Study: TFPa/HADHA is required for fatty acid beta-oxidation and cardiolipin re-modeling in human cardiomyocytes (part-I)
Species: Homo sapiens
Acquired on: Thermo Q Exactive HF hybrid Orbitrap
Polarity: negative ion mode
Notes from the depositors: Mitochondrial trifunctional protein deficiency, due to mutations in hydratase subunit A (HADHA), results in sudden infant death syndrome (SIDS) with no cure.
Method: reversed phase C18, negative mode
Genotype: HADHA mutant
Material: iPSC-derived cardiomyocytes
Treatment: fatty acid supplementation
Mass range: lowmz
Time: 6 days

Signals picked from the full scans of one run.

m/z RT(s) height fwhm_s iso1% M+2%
226.0903 643 2.1e5 46 - -
258.2518 643 2.1e5 21 - -
317.1606 643 2.0e5 7 - -
199.1699 643 1.9e5 3 - -
437.2394 643 1.9e5 4 - -
203.0228 643 1.9e5 18 - -
305.1608 643 1.5e5 4 - -
215.8995 643 1.5e5 3 - -
469.2656 643 1.4e5 5 - -
361.1873 643 1.3e5 2 - -
919.7541 643 3.5e5 4 82 51
379.1977 643 2.6e5 5 - -
383.1747 643 2.3e5 12 - -
337.2362 643 2.2e5 6 - -
929.7847 643 1.8e5 3 66 -
453.2345 643 1.7e5 5 - -
241.1080 643 1.5e5 7 - -
313.1917 643 1.4e5 4 - -
449.2397 643 1.3e5 4 - -
558.3295 643 1.3e5 3 - -
465.2339 643 1.2e5 2 - -
341.2230 643 1.2e5 3 - -
212.1001 643 1.2e5 7 - -
174.9547 644 2.4e5 10 - -
166.9829 644 1.5e5 4 - -
300.1270 644 1.3e5 2 - -
186.0389 644 1.3e5 5 - -
115.0753 644 1.7e5 2 - -
256.0830 644 1.4e5 5 - -
212.0144 645 4.6e5 2 - -
212.1325 645 8.6e5 8 9 -
198.0587 645 1.7e5 9 - -
114.9350 646 2.1e5 2 - -
253.2171 646 1.5e5 3 - -
121.0283 647 1.7e5 9 - -
203.9900 647 1.3e5 3 - -
210.0591 647 2.4e5 49 - -
109.0395 648 3.3e5 13 - -
159.9854 649 1.3e5 4 - -
285.2707 649 1.3e5 4 - -
